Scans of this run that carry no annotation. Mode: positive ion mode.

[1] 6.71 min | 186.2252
m=130.1555 h=100
m=128.1417 h=17
m=131.1625 h=11
m=128.0794 h=7

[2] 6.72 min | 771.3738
m=771.3753 h=100
m=345.1796 h=22
m=521.2162 h=22
m=646.2900 h=19
m=470.2567 h=14
m=503.1986 h=11
m=647.2923 h=9
m=522.2234 h=9
m=769.3712 h=6
m=504.1942 h=6
m=293.0951 h=5
m=461.1809 h=5
m=628.3068 h=5
m=520.2227 h=4
m=445.2009 h=4
m=586.2851 h=4
m=475.2058 h=4
m=387.1880 h=3
m=505.1779 h=3
m=769.6554 h=3
m=462.1874 h=3
m=633.2031 h=3

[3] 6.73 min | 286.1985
m=101.0282 h=100
m=119.0656 h=98
m=86.0284 h=76
m=91.0515 h=72
m=279.0926 h=70
m=117.0819 h=63
m=140.0194 h=63

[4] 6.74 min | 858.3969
m=120.0797 h=100
m=86.1184 h=96
m=382.1893 h=66
m=654.0195 h=64
m=778.8218 h=48
m=799.1826 h=47
m=839.9893 h=46
m=429.2388 h=44
m=368.0429 h=43
m=446.2372 h=38
m=579.0276 h=38
m=728.0967 h=38
m=360.1899 h=37
m=519.0883 h=37
m=289.1164 h=36
m=620.3805 h=36
m=405.7473 h=35
m=531.3393 h=35
m=659.0697 h=35
m=443.1719 h=34
m=819.8499 h=33
m=534.2626 h=32

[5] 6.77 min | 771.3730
m=771.3804 h=100
m=521.2092 h=49
m=345.1762 h=17
m=646.2914 h=15
m=522.2199 h=12
m=647.2916 h=8
m=503.1964 h=7
m=470.2562 h=5
m=523.2068 h=4
m=628.2822 h=4
m=769.3718 h=4
m=461.1891 h=4
m=471.2702 h=3
m=356.1411 h=3
m=520.2023 h=3
m=387.1931 h=3
m=293.0918 h=2
m=327.1729 h=2
m=512.2729 h=2
m=346.1816 h=2
m=347.1833 h=2
m=587.2632 h=2

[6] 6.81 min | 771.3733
m=771.3778 h=100
m=521.2088 h=35
m=522.2175 h=16
m=646.2945 h=15
m=470.2633 h=9
m=647.2964 h=8
m=504.1906 h=7
m=769.3461 h=6
m=628.2877 h=6
m=345.1779 h=6
m=503.2021 h=5
m=471.2603 h=5
m=327.1610 h=4
m=342.1154 h=4
m=356.1311 h=3
m=520.2092 h=3
m=388.1935 h=3
m=519.2006 h=3
m=387.1796 h=3
m=346.1836 h=3
m=293.1128 h=2
m=512.2820 h=2

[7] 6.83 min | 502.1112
m=326.0819 h=100
m=502.1077 h=62
m=328.0789 h=23
m=291.1170 h=19
m=327.0914 h=14
m=310.0161 h=8
m=292.1511 h=8
m=381.4279 h=6
m=376.9246 h=6
m=298.0712 h=6
m=346.0088 h=6
m=327.1936 h=5
m=336.8936 h=5
m=86.9053 h=5
m=112.1052 h=5
m=276.1749 h=5
m=289.0648 h=5
m=290.1237 h=5
m=309.0422 h=5
m=328.9568 h=4
m=357.1373 h=4
m=284.0351 h=4

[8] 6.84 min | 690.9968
m=648.0238 h=100
m=647.0223 h=90
m=315.0962 h=46
m=600.1385 h=45
m=303.0487 h=39
m=426.2171 h=39
m=603.2844 h=39
m=604.0187 h=39
m=104.0014 h=39
m=399.9552 h=36
m=227.1123 h=35
m=129.0911 h=34
m=573.0087 h=34
m=113.0869 h=33
m=293.1414 h=33
m=575.0760 h=33
m=650.0217 h=32
m=662.3300 h=31
m=667.4677 h=31
m=285.1224 h=30
m=294.1072 h=30
m=538.4913 h=30

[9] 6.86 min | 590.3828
m=590.3823 h=100
m=558.3512 h=63
m=98.0889 h=50
m=116.0663 h=47
m=116.1201 h=19
m=349.9243 h=15
m=540.3720 h=13
m=351.0863 h=13
m=99.0993 h=13
m=301.1286 h=13
m=469.2547 h=12
m=575.2776 h=12
m=403.9410 h=12
m=304.0881 h=11
m=343.1573 h=11
m=512.9137 h=11
m=395.1121 h=10
m=425.2082 h=10
m=104.0287 h=9
m=120.0795 h=9
m=381.9831 h=9
m=417.2610 h=9

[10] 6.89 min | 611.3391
m=593.3251 h=100
m=594.3422 h=89
m=293.0941 h=75
m=468.3326 h=60
m=344.1587 h=59
m=383.9779 h=42
m=343.2625 h=41
m=297.1664 h=37
m=301.1406 h=36
m=274.0734 h=34
m=367.1697 h=34
m=469.2298 h=33
m=166.1069 h=33
m=348.1724 h=33
m=470.2406 h=33
m=609.3228 h=33
m=345.1634 h=28
m=379.2445 h=28
m=484.0524 h=28
m=329.1497 h=28
m=342.1334 h=28
m=480.1443 h=28

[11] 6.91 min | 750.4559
m=750.4593 h=100
m=592.3639 h=96
m=144.1020 h=37
m=593.3723 h=33
m=413.2519 h=25
m=560.3378 h=23
m=381.2321 h=23
m=102.0736 h=18
m=339.2104 h=14
m=302.1965 h=12
m=449.2729 h=12
m=594.3769 h=11
m=542.3261 h=11
m=606.3804 h=10
m=293.0934 h=9
m=574.3439 h=9
m=748.4509 h=8
m=400.2448 h=7
m=307.1907 h=7
m=718.4348 h=7
m=414.2587 h=6
m=303.1930 h=6

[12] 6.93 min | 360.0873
m=360.0899 h=100
m=273.0587 h=25
m=358.2064 h=8
m=346.0074 h=6
m=274.0635 h=6
m=302.0200 h=5
m=299.0518 h=4
m=344.0150 h=4
m=259.1018 h=4
m=331.0650 h=3
m=287.0669 h=3
m=275.0697 h=3
m=259.0393 h=3
m=112.0287 h=3
m=117.0554 h=3
m=99.0832 h=2
m=108.0502 h=2
m=327.1563 h=2
m=333.0636 h=2
m=118.0586 h=2
m=300.0352 h=2
m=254.0466 h=2

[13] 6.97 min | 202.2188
m=142.1562 h=100
m=100.1074 h=59
m=143.1594 h=12
m=101.1166 h=10
m=202.2166 h=6

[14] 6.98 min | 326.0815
m=326.0848 h=100
m=291.1145 h=13
m=290.1074 h=3
m=292.1187 h=2
m=249.0824 h=2
m=289.0535 h=2
m=102.0436 h=2
m=129.0515 h=2
m=285.0542 h=2
m=258.0482 h=1
m=309.0529 h=1
m=283.0415 h=1
m=250.0843 h=1
m=307.0388 h=1
m=284.0442 h=1
m=128.0496 h=1
m=270.1063 h=1
m=287.0547 h=1
m=255.0717 h=1
m=286.0570 h=1
m=276.0991 h=1

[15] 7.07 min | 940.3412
m=596.3532 h=100
m=595.3372 h=77
m=597.3405 h=62
m=471.2854 h=34
m=501.0685 h=30
m=470.2627 h=28
m=281.0737 h=23
m=705.0513 h=22
m=334.1888 h=17
m=348.1645 h=17
m=651.1997 h=17
m=537.9886 h=16
m=283.1580 h=16
m=404.1227 h=16
m=566.2915 h=15
m=379.2340 h=14
m=388.2392 h=14
m=499.2825 h=14
m=642.0911 h=14
m=635.2786 h=12
m=680.7374 h=12
m=682.0468 h=12

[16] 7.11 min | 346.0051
m=302.0177 h=100
m=112.1005 h=52
m=258.0233 h=30
m=111.0895 h=28
m=303.0259 h=17
m=115.9771 h=13
m=131.9708 h=12
m=304.0277 h=10
m=97.0729 h=9
m=99.0833 h=8
m=158.0112 h=8
m=96.0704 h=7
m=131.0629 h=7
m=132.9711 h=7
m=164.9716 h=7
m=94.0603 h=7
m=148.0068 h=7
m=107.0473 h=6
m=149.0075 h=6
m=301.1148 h=6
m=100.0179 h=6
m=121.0627 h=6

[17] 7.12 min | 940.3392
m=596.3525 h=100
m=597.3390 h=67
m=595.3514 h=48
m=346.1746 h=44
m=582.9622 h=32
m=470.2666 h=28
m=345.1848 h=26
m=605.1309 h=26
m=562.9981 h=23
m=473.2360 h=22
m=775.3646 h=22
m=387.1606 h=21
m=293.0955 h=21
m=437.1522 h=20
m=471.2443 h=20
m=259.0970 h=20
m=581.0323 h=19
m=846.4569 h=19
m=379.2485 h=17
m=919.4503 h=16
m=737.9060 h=15
m=398.0335 h=15

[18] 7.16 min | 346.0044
m=302.0172 h=100
m=112.0983 h=62
m=97.0691 h=37
m=258.0251 h=29
m=111.0846 h=25
m=346.0060 h=18
m=303.0262 h=12
m=301.0440 h=11
m=99.0888 h=7
m=101.9768 h=7
m=297.1702 h=6
m=112.9819 h=6
m=329.1649 h=6
m=104.9995 h=6
m=129.0723 h=6
m=109.0358 h=6
m=114.1052 h=5
m=259.9865 h=5
m=171.0175 h=5
m=291.1883 h=5
m=300.0265 h=5
m=99.9900 h=5

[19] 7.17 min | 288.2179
m=129.0667 h=100
m=259.0878 h=93
m=104.9726 h=67

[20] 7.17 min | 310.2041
m=91.0462 h=100
m=101.0537 h=92
m=270.1266 h=91
m=109.0276 h=85
m=149.0887 h=85
m=112.0531 h=83
m=105.0746 h=77
m=256.2627 h=72
m=259.7095 h=64
m=138.1837 h=59
m=295.1991 h=53
m=184.7786 h=49
m=111.0626 h=47

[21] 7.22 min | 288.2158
m=288.2187 h=100
m=98.9780 h=19
m=92.0512 h=17
m=100.0551 h=14
m=71.9773 h=13
m=231.0862 h=12
m=204.8930 h=8

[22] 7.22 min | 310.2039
m=120.0724 h=100
m=109.0578 h=80
m=107.0543 h=67
m=106.8750 h=47
m=121.0769 h=44
m=290.0554 h=41

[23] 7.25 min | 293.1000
m=132.0653 h=100
m=160.0621 h=84
m=114.0626 h=22
m=102.0479 h=21
m=111.1078 h=12
m=133.9580 h=12
m=254.9016 h=11
m=112.0473 h=11
m=95.0800 h=10
m=104.0537 h=9
m=145.0371 h=9
m=161.0551 h=9
m=133.0683 h=8
m=159.1134 h=8
m=131.9334 h=5
m=142.0444 h=4

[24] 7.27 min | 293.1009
m=132.0653 h=100
m=114.0514 h=84
m=102.0488 h=40
m=160.0639 h=28
m=115.9597 h=21
m=124.0802 h=20
m=162.0564 h=15
m=93.0597 h=13
m=116.0654 h=12
m=95.0762 h=10
m=117.0488 h=8
m=115.0891 h=7
m=267.1990 h=3

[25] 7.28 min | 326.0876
m=326.0833 h=100
m=291.1103 h=8
m=292.1072 h=4
m=289.0269 h=3
m=129.0437 h=3
m=265.0326 h=2
m=258.0598 h=2
m=253.0908 h=2
m=285.3156 h=2
m=255.9017 h=2
m=260.0976 h=2
m=103.0801 h=2
m=102.0473 h=1
m=324.1996 h=1
m=284.1065 h=1
m=307.0330 h=1
m=244.9963 h=1
m=285.0645 h=1
m=269.0772 h=1
m=290.1073 h=1
m=250.1033 h=1
m=120.0340 h=1

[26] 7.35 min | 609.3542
m=609.3599 h=100
m=359.1944 h=23
m=484.2821 h=11
m=360.1898 h=7
m=299.1873 h=4
m=284.1446 h=4
m=346.0170 h=4
m=285.1658 h=3
m=316.0667 h=3
m=486.2709 h=3
m=358.1793 h=2
m=132.0699 h=2
m=607.3451 h=2
m=365.3416 h=2
m=315.0827 h=2
m=264.0778 h=2
m=409.2027 h=2
m=343.1371 h=2
m=360.2836 h=2
m=273.1027 h=2
m=382.2448 h=2
m=286.1596 h=2

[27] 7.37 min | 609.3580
m=609.3607 h=100
m=359.1938 h=31
m=607.3318 h=6
m=285.1559 h=6
m=358.1956 h=4
m=315.0879 h=4
m=484.2844 h=4
m=357.1716 h=3
m=327.1670 h=2
m=263.0758 h=2
m=397.2083 h=2
m=271.1472 h=2
m=131.0674 h=2
m=286.1411 h=2
m=294.1625 h=2
m=301.1404 h=2
m=447.0821 h=2
m=489.0129 h=2
m=317.1564 h=1
m=293.1597 h=1
m=405.9693 h=1
m=416.1523 h=1

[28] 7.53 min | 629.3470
m=486.2611 h=100
m=487.2523 h=56
m=303.1677 h=53
m=321.1800 h=38
m=611.3409 h=35
m=309.1781 h=34
m=287.1382 h=18
m=612.3386 h=17
m=304.1700 h=15
m=288.1388 h=12
m=305.1668 h=11
m=322.1926 h=10
m=310.1856 h=9
m=108.0778 h=9
m=362.1619 h=7
m=138.0846 h=7
m=275.1716 h=7
m=488.2469 h=7
m=629.3560 h=6
m=126.0879 h=6
m=505.2650 h=6
m=293.1911 h=5

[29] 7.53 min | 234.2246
m=148.1035 h=100
m=106.0633 h=53
m=120.0839 h=34
m=121.0889 h=32
m=134.0971 h=21
m=111.0765 h=19
m=116.0437 h=17
m=178.1922 h=17
m=107.0635 h=17
m=115.0045 h=16
m=135.1022 h=14
m=149.1184 h=13
m=105.0629 h=13
m=121.9462 h=9
m=136.1153 h=6
m=127.0292 h=5
m=106.1446 h=4

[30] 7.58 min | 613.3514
m=305.1809 h=100
m=486.2603 h=60
m=611.3463 h=21
m=487.2580 h=19
m=180.1040 h=18
m=306.1835 h=18
m=303.1620 h=16
m=287.1428 h=15
m=613.3447 h=13
m=361.1636 h=10
m=488.2703 h=9
m=288.1457 h=7
m=134.0917 h=6
m=309.1995 h=6
m=275.1836 h=5
m=361.3163 h=5
m=269.1434 h=4
m=126.0798 h=4
m=304.1626 h=4
m=319.1540 h=4
m=120.0717 h=4
m=301.1143 h=4

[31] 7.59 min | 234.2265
m=106.0609 h=100
m=148.1126 h=54
m=111.0605 h=17
m=107.0582 h=14
m=114.0555 h=14
m=147.0990 h=14
m=234.2295 h=14
m=135.0978 h=14
m=108.0765 h=13
m=145.0945 h=13
m=119.0747 h=11
m=102.0505 h=11
m=120.0751 h=7
m=99.9223 h=4
m=168.1247 h=4

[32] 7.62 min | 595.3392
m=595.3472 h=100
m=345.1746 h=48
m=286.1646 h=11
m=346.1883 h=11
m=470.2703 h=9
m=593.3462 h=5
m=471.2655 h=4
m=285.1511 h=4
m=344.1860 h=4
m=272.1557 h=3
m=454.1142 h=3
m=295.1475 h=3
m=421.0636 h=3
m=562.3535 h=3
m=341.8422 h=3
m=347.9769 h=2
m=315.0855 h=2
m=462.2702 h=2
m=367.2918 h=2
m=418.1550 h=2
m=439.5058 h=2
m=561.3523 h=2

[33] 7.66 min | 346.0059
m=302.0167 h=100
m=112.1022 h=36
m=97.0683 h=20
m=258.0244 h=11
m=346.0086 h=10
m=98.0727 h=10
m=303.0109 h=10
m=99.0856 h=9
m=116.9759 h=7
m=302.1296 h=7
m=111.1254 h=6
m=259.0293 h=6
m=113.0929 h=5
m=131.9619 h=5
m=113.0483 h=5
m=261.8107 h=4
m=109.1003 h=4
m=331.6760 h=4
m=275.1843 h=4
m=304.0324 h=4
m=148.9650 h=4
m=302.3537 h=4

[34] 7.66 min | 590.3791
m=116.0661 h=100
m=464.2206 h=61
m=98.0875 h=41
m=376.2059 h=37
m=280.9953 h=34
m=418.3370 h=33
m=344.1673 h=31
m=454.0727 h=29
m=328.1469 h=28
m=475.2434 h=28
m=479.9315 h=28
m=446.0144 h=27
m=257.0871 h=26
m=363.2834 h=26
m=343.1596 h=25
m=568.5581 h=25
m=113.0172 h=24
m=320.0416 h=24
m=331.1575 h=24
m=501.0041 h=24
m=435.2549 h=24
m=348.1438 h=23

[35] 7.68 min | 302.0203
m=284.1084 h=100
m=285.1302 h=59
m=107.0701 h=35
m=283.0988 h=29
m=288.1434 h=29
m=109.0843 h=27
m=155.0659 h=24
m=262.9286 h=22
m=172.0898 h=19
m=289.1875 h=18
m=285.2976 h=11
m=296.9484 h=7
m=268.7089 h=5
m=284.8644 h=5

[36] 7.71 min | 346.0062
m=302.0195 h=100
m=112.0963 h=77
m=111.0887 h=37
m=303.0171 h=18
m=95.0548 h=13
m=258.0259 h=12
m=99.0903 h=10
m=97.0674 h=10
m=113.1023 h=10
m=98.0740 h=9
m=346.0043 h=9
m=242.9905 h=7
m=116.9576 h=7
m=329.1214 h=6
m=291.1947 h=6
m=136.9654 h=5
m=129.9803 h=5
m=260.0029 h=5
m=142.9884 h=5
m=127.9779 h=5
m=96.0614 h=5
m=258.1161 h=4

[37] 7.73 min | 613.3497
m=385.3062 h=100
m=305.1895 h=77
m=403.3161 h=66
m=486.2533 h=53
m=611.3500 h=43
m=386.3048 h=26
m=287.1421 h=22
m=367.3086 h=22
m=613.3461 h=17
m=421.3336 h=14
m=561.3367 h=13
m=487.2513 h=12
m=303.1714 h=12
m=345.1710 h=11
m=579.3572 h=11
m=488.2871 h=11
m=288.1518 h=10
m=368.2918 h=10
m=480.2199 h=9
m=582.2415 h=9
m=470.2703 h=8
m=180.1057 h=8

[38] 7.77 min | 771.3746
m=771.3757 h=100
m=521.2162 h=34
m=646.2956 h=21
m=345.1698 h=13
m=522.2082 h=12
m=470.2639 h=12
m=110.0706 h=11
m=356.1336 h=11
m=120.0753 h=7
m=481.2123 h=7
m=129.0955 h=6
m=471.2764 h=6
m=769.3536 h=6
m=342.1090 h=6
m=387.1854 h=5
m=461.1937 h=5
m=519.1829 h=4
m=647.3123 h=4
m=325.1870 h=4
m=470.4009 h=4
m=482.2091 h=4
m=648.2867 h=4

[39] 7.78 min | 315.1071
m=298.0994 h=100
m=287.1400 h=48
m=130.0593 h=46
m=257.1631 h=41
m=288.1324 h=41
m=297.1087 h=40
m=105.0506 h=39
m=118.0614 h=39
m=109.0996 h=37
m=269.1499 h=37
m=284.0945 h=34
m=106.0630 h=33
m=103.0511 h=32
m=99.0381 h=31
m=93.0451 h=30
m=128.0578 h=30
m=271.0934 h=30
m=92.0473 h=29
m=280.2413 h=29
m=115.0529 h=26
m=116.0455 h=26
m=135.0813 h=24

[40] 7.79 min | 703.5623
m=124.9992 h=100
m=691.0361 h=58
m=701.5502 h=56
m=184.0826 h=44
m=645.0237 h=43
m=288.1176 h=36
m=453.9628 h=33
m=283.0861 h=31
m=685.5379 h=31
m=379.9303 h=30
m=334.8052 h=30
m=422.1796 h=29
m=282.1840 h=28
m=647.0212 h=28
m=120.0728 h=27
m=126.0069 h=26
m=665.3364 h=24
m=378.1533 h=24
m=469.9969 h=23
m=104.1103 h=22
m=502.1324 h=22
m=689.0040 h=22

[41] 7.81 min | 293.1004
m=132.0633 h=100
m=160.0533 h=72
m=102.0524 h=72
m=114.0515 h=54
m=133.0638 h=17
m=115.0487 h=14
m=117.9598 h=10
m=103.0173 h=8
m=259.8916 h=7
m=86.0563 h=4
m=160.8155 h=3

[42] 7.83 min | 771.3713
m=771.3794 h=100
m=521.2064 h=49
m=522.2143 h=19
m=345.1796 h=16
m=646.2911 h=16
m=356.1355 h=10
m=470.2712 h=8
m=520.2134 h=8
m=647.3033 h=7
m=503.2001 h=7
m=769.3475 h=6
m=387.1772 h=6
m=481.2088 h=6
m=613.3687 h=3
m=339.1333 h=3
m=445.1929 h=3
m=120.0834 h=3
m=346.1732 h=3
m=396.0308 h=3
m=471.2605 h=3
m=293.0921 h=3
m=628.2831 h=3

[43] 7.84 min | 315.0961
m=257.1729 h=100
m=287.1473 h=78
m=301.1200 h=63
m=313.2418 h=61
m=298.1092 h=60
m=269.1152 h=59
m=297.1808 h=50
m=116.0730 h=47
m=279.2065 h=47
m=272.1093 h=46
m=98.0574 h=42
m=113.1126 h=39
m=106.0545 h=38
m=302.1091 h=38
m=300.1287 h=37
m=157.8554 h=36
m=299.2139 h=36
m=255.1439 h=35
m=270.1092 h=35
m=159.1087 h=33
m=258.1980 h=32
m=148.0730 h=31

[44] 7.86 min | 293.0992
m=132.0625 h=100
m=160.0605 h=64
m=102.0510 h=43
m=114.0570 h=27
m=97.0665 h=20
m=154.0594 h=16
m=115.9539 h=15
m=103.0481 h=15
m=113.9727 h=13
m=276.1026 h=13
m=291.1980 h=7
m=161.9914 h=5

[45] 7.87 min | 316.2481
m=287.1274 h=100
m=314.2124 h=70
m=106.0620 h=60
m=299.1337 h=57
m=124.0716 h=38
m=269.1243 h=38
m=261.1770 h=35
m=303.0887 h=35
m=120.0208 h=34
m=256.1264 h=34
m=104.0430 h=33
m=138.9846 h=28
m=199.7982 h=26
m=226.7382 h=25
m=120.0806 h=21
m=272.1010 h=21
m=129.9347 h=18
m=271.0812 h=18
m=313.3741 h=17
m=130.0248 h=16
m=276.9659 h=14
m=273.8295 h=10

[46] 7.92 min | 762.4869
m=604.3998 h=100
m=762.4955 h=68
m=572.3796 h=43
m=605.4077 h=41
m=606.3898 h=24
m=158.1151 h=23
m=116.0913 h=23
m=98.0921 h=17
m=573.3771 h=11
m=129.0995 h=7
m=316.2133 h=6
m=110.0665 h=6
m=429.2779 h=6
m=574.3719 h=5
m=297.1550 h=5
m=317.2062 h=4
m=760.2841 h=4
m=136.0725 h=4
m=117.0993 h=3
m=464.2169 h=3
m=383.2436 h=3
m=120.0774 h=3

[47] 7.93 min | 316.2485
m=316.2453 h=100
m=273.1175 h=9
m=182.1023 h=9
m=297.1170 h=8
m=106.0566 h=8
m=287.1404 h=8
m=131.0750 h=7
m=108.1108 h=7
m=92.0411 h=7
m=138.0472 h=7
m=85.0333 h=6
m=155.1525 h=6
m=257.1892 h=6
m=302.0995 h=6
m=184.1179 h=6
m=274.1197 h=6
m=174.9351 h=6
m=300.1248 h=6
m=289.1066 h=5
m=299.1742 h=5
m=270.1290 h=5
m=269.1336 h=4

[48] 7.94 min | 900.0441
m=366.1372 h=100
m=396.0300 h=63
m=120.0825 h=58
m=315.0735 h=45
m=557.3344 h=44
m=303.1552 h=38
m=263.1591 h=37
m=428.1532 h=36
m=528.1561 h=36
m=759.2686 h=35
m=157.1423 h=35
m=611.3314 h=33
m=293.0856 h=32
m=369.1953 h=32
m=346.0089 h=32
m=695.3487 h=32
m=296.2238 h=31
m=657.2449 h=31
m=679.0147 h=31
m=725.4070 h=31
m=315.1816 h=30
m=637.3746 h=30

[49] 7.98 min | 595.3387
m=345.1779 h=100
m=346.1912 h=44
m=470.2574 h=43
m=271.1360 h=32
m=285.1583 h=19
m=337.2803 h=17
m=346.0034 h=15
m=303.1873 h=15
m=358.2823 h=14
m=383.2939 h=14
m=342.9965 h=13
m=107.0805 h=13
m=291.1597 h=13
m=335.0956 h=13
m=383.1861 h=13
m=124.0694 h=11
m=439.1258 h=11
m=469.2391 h=11
m=299.2727 h=11
m=390.0017 h=11
m=299.1844 h=11
m=123.0763 h=11

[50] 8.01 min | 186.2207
m=130.1622 h=100
m=186.2238 h=93
m=128.1466 h=18
m=131.1645 h=11

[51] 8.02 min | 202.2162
m=100.1078 h=100
m=142.1527 h=63
m=143.1618 h=32
m=100.0420 h=5

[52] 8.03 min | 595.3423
m=595.3493 h=100
m=345.1799 h=52
m=346.1741 h=11
m=285.1655 h=8
m=470.2680 h=6
m=337.2985 h=4
m=344.1680 h=4
m=354.4029 h=4
m=284.1503 h=4
m=381.9547 h=4
m=293.1010 h=4
m=294.0932 h=4
m=420.7279 h=4
m=108.0798 h=3
m=391.9790 h=3
m=270.2304 h=3
m=390.0186 h=3
m=289.1269 h=3
m=346.0018 h=3
m=353.0146 h=3
m=555.7304 h=3
m=304.0015 h=3

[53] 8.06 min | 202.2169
m=142.1613 h=100
m=143.1608 h=27
m=100.1148 h=22
m=100.9689 h=21
m=101.0979 h=21
m=128.1419 h=17
m=128.8309 h=3

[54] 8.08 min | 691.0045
m=346.0121 h=100
m=647.0126 h=38
m=347.0068 h=16
m=648.0280 h=15
m=370.9983 h=14
m=102.0485 h=13
m=110.1048 h=13
m=287.9772 h=13
m=262.0431 h=13
m=462.2477 h=12
m=625.2783 h=12
m=302.0205 h=12
m=542.0372 h=11
m=97.0624 h=11
m=259.1776 h=11
m=654.1705 h=10
m=400.9209 h=10
m=333.1822 h=10
m=352.0258 h=10
m=381.2892 h=10
m=494.9050 h=10
m=543.0316 h=10

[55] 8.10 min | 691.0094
m=346.0027 h=100
m=647.0332 h=88
m=347.0073 h=41
m=315.1237 h=37
m=482.2726 h=37
m=648.0706 h=37
m=273.1242 h=35
m=84.0869 h=34
m=275.1396 h=33
m=688.6382 h=32
m=491.0225 h=29
m=309.1102 h=29
m=411.1343 h=27
m=116.0062 h=26
m=323.9852 h=26
m=365.9955 h=26
m=596.0372 h=26
m=595.0692 h=25
m=683.3345 h=25
m=688.4355 h=25
m=98.0769 h=24
m=500.2983 h=24

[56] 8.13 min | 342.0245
m=261.0497 h=100
m=260.0450 h=95
m=263.0512 h=30
m=262.0501 h=17
m=97.0598 h=14
m=296.0234 h=14
m=283.1954 h=13
m=298.0110 h=12
m=154.0712 h=12
m=342.0197 h=12
m=324.0170 h=12
m=326.0086 h=11
m=325.2504 h=9
m=288.0467 h=8
m=105.0251 h=8
m=245.0213 h=7
m=315.0669 h=7
m=250.0435 h=7
m=265.2692 h=7
m=167.0718 h=7
m=292.2581 h=7
m=183.0640 h=7

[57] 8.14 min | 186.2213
m=130.1613 h=100
m=131.1531 h=17
m=128.1423 h=12

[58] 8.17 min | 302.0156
m=285.1258 h=100
m=300.3393 h=69
m=291.7502 h=63
m=123.0923 h=43
m=269.2189 h=35
m=291.9933 h=16

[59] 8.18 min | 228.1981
m=109.0993 h=100
m=95.0785 h=97
m=123.1192 h=38
m=98.0573 h=27
m=107.0859 h=22
m=129.0916 h=21
m=110.0934 h=20
m=175.1405 h=18
m=97.0961 h=17
m=92.0155 h=15
m=152.1447 h=14
m=111.1092 h=13
m=150.1354 h=11
m=144.9298 h=8
m=92.0759 h=5
m=105.0863 h=5
m=109.0179 h=5

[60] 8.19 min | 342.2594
m=342.2636 h=100
m=260.0399 h=50
m=261.0525 h=41
m=325.2558 h=19
m=324.0229 h=12
m=99.0895 h=10
m=296.0248 h=10
m=241.2378 h=9
m=293.1629 h=9
m=263.0826 h=8
m=300.0331 h=8
m=302.0265 h=7
m=100.0691 h=7
m=126.0820 h=7
m=240.2259 h=7
m=284.1954 h=7
m=286.2098 h=7
m=155.0055 h=6
m=285.2255 h=6
m=109.0956 h=6
m=144.9538 h=6
m=188.2221 h=6

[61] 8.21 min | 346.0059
m=302.0178 h=100
m=112.1025 h=40
m=346.0101 h=19
m=111.0882 h=18
m=97.0700 h=13
m=113.1032 h=11
m=327.2720 h=9
m=98.0718 h=8
m=99.0887 h=7
m=303.0322 h=7
m=263.0456 h=6
m=258.0233 h=5
m=304.0174 h=5
m=309.1477 h=5
m=300.0329 h=5
m=261.0541 h=5
m=115.9744 h=4
m=113.9801 h=4
m=141.0057 h=4
m=145.0131 h=4
m=100.9468 h=4
m=130.9973 h=4

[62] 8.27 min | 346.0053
m=302.0158 h=100
m=112.0972 h=55
m=258.0262 h=35
m=303.0207 h=21
m=99.0857 h=17
m=97.0720 h=14
m=95.0563 h=14
m=111.0975 h=11
m=145.9875 h=10
m=298.0232 h=9
m=101.9573 h=8
m=283.9989 h=8
m=149.0917 h=7
m=173.9952 h=7
m=327.2440 h=6
m=100.9627 h=6
m=304.9958 h=6
m=127.9772 h=6
m=130.9646 h=6
m=308.2521 h=6
m=344.2591 h=6
m=277.2616 h=6

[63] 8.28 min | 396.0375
m=300.0190 h=100
m=95.0782 h=93
m=380.0528 h=88
m=124.9946 h=81
m=121.0945 h=76
m=301.2162 h=76
m=341.2110 h=69
m=346.0084 h=64
m=315.0878 h=63
m=327.0616 h=61
m=323.1406 h=54
m=145.9729 h=49
m=307.1577 h=49
m=379.3093 h=49
m=380.2999 h=49
m=309.1266 h=42
m=334.2877 h=42
m=95.0169 h=34
m=303.1792 h=29
m=343.0148 h=24
m=388.0806 h=15

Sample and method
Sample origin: Homo sapiens
Acquired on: micrOTOF-Q II
Study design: Cells infected with SARS-CoV-2 are studied by metabolomics and lipidomics using HPLC-MS to find biomarkers of the inflammatory condition.
Dataset: Study on the metabolomics and lipidomics approach of cells infected by SARS-CoV-2 virus
Keywords: mass spectrometry, metabolomics, lipidomics, SARS-CoV-2
